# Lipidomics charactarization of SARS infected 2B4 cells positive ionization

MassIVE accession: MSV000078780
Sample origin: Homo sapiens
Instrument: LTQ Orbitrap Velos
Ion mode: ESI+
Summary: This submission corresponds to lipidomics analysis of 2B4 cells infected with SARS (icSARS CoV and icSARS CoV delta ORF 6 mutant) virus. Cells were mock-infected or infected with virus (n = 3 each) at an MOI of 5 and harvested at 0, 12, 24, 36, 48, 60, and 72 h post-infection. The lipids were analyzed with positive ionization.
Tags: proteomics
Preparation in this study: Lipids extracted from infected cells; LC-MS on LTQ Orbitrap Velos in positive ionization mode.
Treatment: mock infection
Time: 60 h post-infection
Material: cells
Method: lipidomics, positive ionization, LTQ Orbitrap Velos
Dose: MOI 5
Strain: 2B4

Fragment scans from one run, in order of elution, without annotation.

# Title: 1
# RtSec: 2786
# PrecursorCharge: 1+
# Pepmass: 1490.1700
718.6659 <64> | 719.6683 <72> | 720.6477 <49> | 744.6854 <875> | 745.6786 <999>
746.6745 <922> | 758.6929 <117> | 759.6824 <123> | 760.7922 <147> | 770.6680 <52>
771.7079 <95> | 772.7106 <69> | 927.7981 <56> | 928.7638 <72> | 929.7731 <66>
1431.2263 <78>

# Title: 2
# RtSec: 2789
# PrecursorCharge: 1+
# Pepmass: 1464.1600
718.6544 <799> | 719.6356 <847> | 720.6335 <512> | 732.7377 <127> | 733.7659 <98>
734.6812 <64> | 744.6503 <547> | 745.6481 <960> | 746.6580 <999> | 758.7849 <78>
759.6948 <113> | 760.7011 <129> | 901.8512 <52> | 902.7551 <64> | 903.8031 <47>
928.8317 <77> | 929.7677 <77> | 1405.2429 <123>

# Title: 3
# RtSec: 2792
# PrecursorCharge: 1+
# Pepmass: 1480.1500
706.6749 <100> | 718.6136 <453> | 719.6697 <924> | 720.6662 <562> | 733.7684 <202>
734.6361 <226> | 735.7104 <154> | 744.7059 <148> | 745.7302 <183> | 746.7584 <214>
760.6490 <655> | 761.6820 <999> | 762.6841 <641> | 774.6321 <171> | 775.7004 <154>
776.7107 <108> | 944.7247 <130> | 1421.2356 <165>

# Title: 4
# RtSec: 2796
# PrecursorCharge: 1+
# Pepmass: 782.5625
184.0626 <347> | 599.5932 <76> | 627.6104 <999> | 641.6312 <79> | 723.5640 <411>

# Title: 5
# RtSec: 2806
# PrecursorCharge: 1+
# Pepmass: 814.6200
184.0457 <999> | 185.0396 <220> | 186.0278 <48> | 629.6199 <123> | 755.5901 <49>

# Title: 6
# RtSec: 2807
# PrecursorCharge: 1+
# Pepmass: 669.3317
277.3356 <83> | 295.2625 <997> | 339.9970 <314> | 545.5894 <30> | 557.4967 <56>
612.7369 <36> | 613.5002 <697> | 650.9096 <51> | 652.2770 <999>

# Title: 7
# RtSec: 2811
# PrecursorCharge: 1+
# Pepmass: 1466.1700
718.6265 <519> | 719.6543 <525> | 720.6727 <659> | 721.6364 <127> | 732.6578 <120>
733.7596 <102> | 734.6710 <108> | 745.8159 <176> | 746.6618 <827> | 747.6964 <999>
748.6829 <814> | 760.6858 <190> | 761.7036 <102> | 762.6477 <108> | 902.7573 <62>
903.7314 <76> | 929.8195 <77> | 1407.3181 <106>

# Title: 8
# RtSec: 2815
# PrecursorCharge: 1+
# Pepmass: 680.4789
323.3268 <30> | 324.2899 <43> | 557.5407 <51> | 567.4045 <68> | 568.4440 <113>
623.5018 <200> | 624.4807 <999> | 662.6994 <85> | 663.4627 <138>

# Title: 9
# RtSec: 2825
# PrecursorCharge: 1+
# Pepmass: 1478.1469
718.6294 <843> | 732.6248 <247> | 733.5984 <35> | 734.7305 <158> | 744.6527 <161>
746.6561 <219> | 758.6397 <41> | 759.8096 <46> | 760.6510 <999> | 774.6365 <150>
901.7417 <46> | 943.7134 <81> | 1419.2842 <71>

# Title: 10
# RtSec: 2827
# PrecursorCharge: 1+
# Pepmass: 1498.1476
703.6859 <224> | 718.8616 <529> | 721.7842 <327> | 722.6786 <419> | 736.6617 <364>
747.6606 <395> | 748.7943 <773> | 749.7610 <482> | 750.8026 <956> | 751.8000 <227>
761.6078 <462> | 763.7451 <576> | 764.8850 <248> | 776.8134 <325> | 780.6964 <999>
794.7463 <743> | 795.5975 <243> | 915.8341 <200>

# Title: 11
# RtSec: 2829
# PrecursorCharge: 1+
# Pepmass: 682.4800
252.2709 <40> | 264.2963 <686> | 283.3244 <37> | 288.2522 <39> | 345.3966 <93>
493.5253 <39> | 502.5990 <999> | 504.5899 <209> | 520.6429 <405> | 536.6097 <374>
549.4543 <42> | 558.6393 <371> | 595.0584 <85> | 626.5905 <128> | 647.3411 <47>
664.6484 <120> | 665.5787 <410> | 673.8217 <145>

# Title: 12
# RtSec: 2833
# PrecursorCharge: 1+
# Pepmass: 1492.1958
744.7452 <39> | 745.6965 <58> | 746.6794 <999> | 747.6404 <131> | 748.6385 <65>
760.6909 <136> | 929.8062 <74> | 1433.2347 <48>

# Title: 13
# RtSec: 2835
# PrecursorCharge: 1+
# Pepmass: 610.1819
91.0574 <65> | 149.0447 <190> | 167.0551 <63> | 221.0842 <323> | 239.0947 <181>
281.0508 <158> | 285.0092 <555> | 299.0614 <264> | 344.9761 <85> | 355.0696 <999>
400.9843 <124> | 415.0356 <81> | 418.9951 <85> | 440.2061 <111> | 441.2094 <162>
496.2685 <212> | 497.2716 <490> | 553.3344 <61>

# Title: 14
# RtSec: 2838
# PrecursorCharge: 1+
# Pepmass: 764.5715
102.1277 <999> | 184.0731 <341> | 185.0771 <58> | 186.0781 <64> | 327.0697 <31>
378.2746 <58> | 387.2897 <148>

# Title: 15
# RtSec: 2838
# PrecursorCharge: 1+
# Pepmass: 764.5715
183.9916 <256> | 185.0636 <71> | 186.0231 <64> | 359.3074 <39> | 373.3013 <58>
378.2543 <999> | 379.2001 <45> | 387.2791 <414> | 392.2765 <150> | 404.2880 <129>
406.3116 <118> | 579.6569 <61> | 623.5995 <372> | 663.4913 <57> | 705.5753 <44>
746.5939 <194>

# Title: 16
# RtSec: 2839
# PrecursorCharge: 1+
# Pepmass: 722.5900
184.0731 <999> | 185.0768 <243> | 186.0776 <114>

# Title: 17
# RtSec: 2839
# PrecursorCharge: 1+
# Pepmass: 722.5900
184.0354 <999> | 185.0335 <315> | 186.0208 <121> | 364.2455 <37> | 663.5087 <329>

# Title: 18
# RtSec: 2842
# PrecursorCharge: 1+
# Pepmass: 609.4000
328.0798 <37> | 383.1407 <77> | 384.1437 <177> | 385.1467 <222> | 439.2016 <121>
440.2059 <538> | 441.2089 <731> | 495.2706 <49> | 496.2679 <501> | 497.2709 <999>
553.3326 <32>

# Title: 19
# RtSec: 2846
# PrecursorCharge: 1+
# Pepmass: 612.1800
91.0574 <132> | 149.0445 <267> | 221.0840 <396> | 223.0809 <154> | 239.0945 <202>
281.0508 <116> | 283.0469 <99> | 285.0091 <479> | 286.0097 <192> | 287.0059 <373>
299.0611 <231> | 300.0621 <118> | 301.0587 <195> | 355.0694 <581> | 356.0697 <346>
357.0668 <999> | 402.9822 <160> | 420.9914 <136>

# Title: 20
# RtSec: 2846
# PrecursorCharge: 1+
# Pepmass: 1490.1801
718.6014 <67> | 720.7103 <61> | 744.6385 <614> | 745.5798 <63> | 746.6469 <999>
747.4596 <31> | 758.6165 <128> | 760.6515 <107> | 770.7575 <54> | 772.6819 <138>
927.7155 <80> | 929.7125 <42> | 1431.2161 <46>

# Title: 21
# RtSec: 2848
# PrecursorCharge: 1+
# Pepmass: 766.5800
184.0377 <305> | 526.3851 <30> | 625.5894 <999> | 707.5557 <326> | 723.5349 <57>

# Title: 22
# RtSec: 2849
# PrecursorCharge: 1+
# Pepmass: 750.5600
95.0850 <35> | 184.0730 <999> | 185.0769 <365> | 186.0774 <330> | 187.0807 <79>
327.0686 <49> | 359.2588 <43> | 361.2771 <31> | 364.2621 <44> | 383.1367 <49>
387.2878 <187> | 495.2346 <35> | 551.3134 <37>

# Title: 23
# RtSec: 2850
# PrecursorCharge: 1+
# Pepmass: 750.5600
184.0401 <486> | 185.0360 <206> | 186.0713 <171> | 266.3118 <34> | 359.3143 <208>
361.3505 <176> | 364.2794 <999> | 365.4369 <52> | 387.3342 <493> | 390.2993 <594>
392.2861 <656> | 609.6442 <114> | 732.5954 <339>

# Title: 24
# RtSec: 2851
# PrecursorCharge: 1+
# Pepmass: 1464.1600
718.6317 <575> | 719.6396 <41> | 720.6700 <417> | 732.6602 <108> | 734.6615 <42>
744.6538 <309> | 745.6813 <34> | 746.6844 <999> | 758.7454 <46> | 760.6788 <132>
901.7097 <78> | 927.8179 <33> | 929.7679 <58> | 1405.2747 <73>

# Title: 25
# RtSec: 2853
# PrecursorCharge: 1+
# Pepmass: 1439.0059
693.6709 <31> | 718.6820 <650> | 719.6395 <514> | 720.6731 <992> | 721.6589 <999>
732.7615 <137> | 733.6154 <45> | 734.7112 <69> | 735.7355 <75> | 746.7632 <54>
747.7383 <60> | 901.8611 <44> | 902.7849 <82> | 903.7941 <91> | 904.7687 <36>
1380.1715 <108>

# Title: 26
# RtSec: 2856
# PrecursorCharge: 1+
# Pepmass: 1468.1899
720.6655 <565> | 721.6720 <999> | 722.6393 <555> | 734.8096 <83> | 735.7378 <154>
736.7368 <83> | 746.6801 <608> | 747.6807 <958> | 748.6831 <792> | 749.7946 <42>
760.7556 <90> | 761.7374 <169> | 762.6904 <125> | 904.7123 <63> | 905.6718 <44>
930.8202 <80> | 931.8046 <84> | 1409.2810 <96>

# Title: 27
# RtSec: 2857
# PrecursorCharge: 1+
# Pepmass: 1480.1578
719.6732 <63> | 720.6790 <999> | 732.7441 <33> | 734.0801 <64> | 734.6996 <264>
746.6647 <289> | 747.7241 <63> | 748.7381 <70> | 760.6677 <694> | 761.5101 <99>
762.6583 <32> | 774.7358 <124> | 943.7999 <93> | 1421.3092 <85>

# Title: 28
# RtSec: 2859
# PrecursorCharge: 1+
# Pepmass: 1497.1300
720.7701 <364> | 721.7783 <429> | 722.6383 <437> | 723.8390 <335> | 735.6275 <233>
736.6060 <245> | 746.7519 <313> | 747.7401 <663> | 748.8322 <999> | 749.7048 <933>
750.7253 <803> | 751.7635 <358> | 761.7109 <367> | 763.7369 <282> | 775.8333 <337>
776.6387 <397> | 932.7916 <241> | 977.8688 <236>

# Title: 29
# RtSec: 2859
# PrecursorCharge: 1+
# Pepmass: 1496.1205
720.7766 <157> | 721.7426 <275> | 722.7201 <184> | 734.7911 <90> | 735.6437 <143>
736.7620 <75> | 746.7032 <318> | 747.6714 <829> | 748.6934 <999> | 749.6733 <738>
750.6554 <226> | 760.7964 <104> | 761.7554 <187> | 762.6876 <232> | 763.6964 <104>
774.6256 <151> | 775.6763 <196> | 776.6949 <121>

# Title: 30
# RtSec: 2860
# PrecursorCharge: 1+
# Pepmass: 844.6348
182.1384 <999> | 184.0305 <56> | 505.1899 <40> | 659.6751 <515> | 784.6125 <337>
785.6169 <281> | 826.6666 <46>
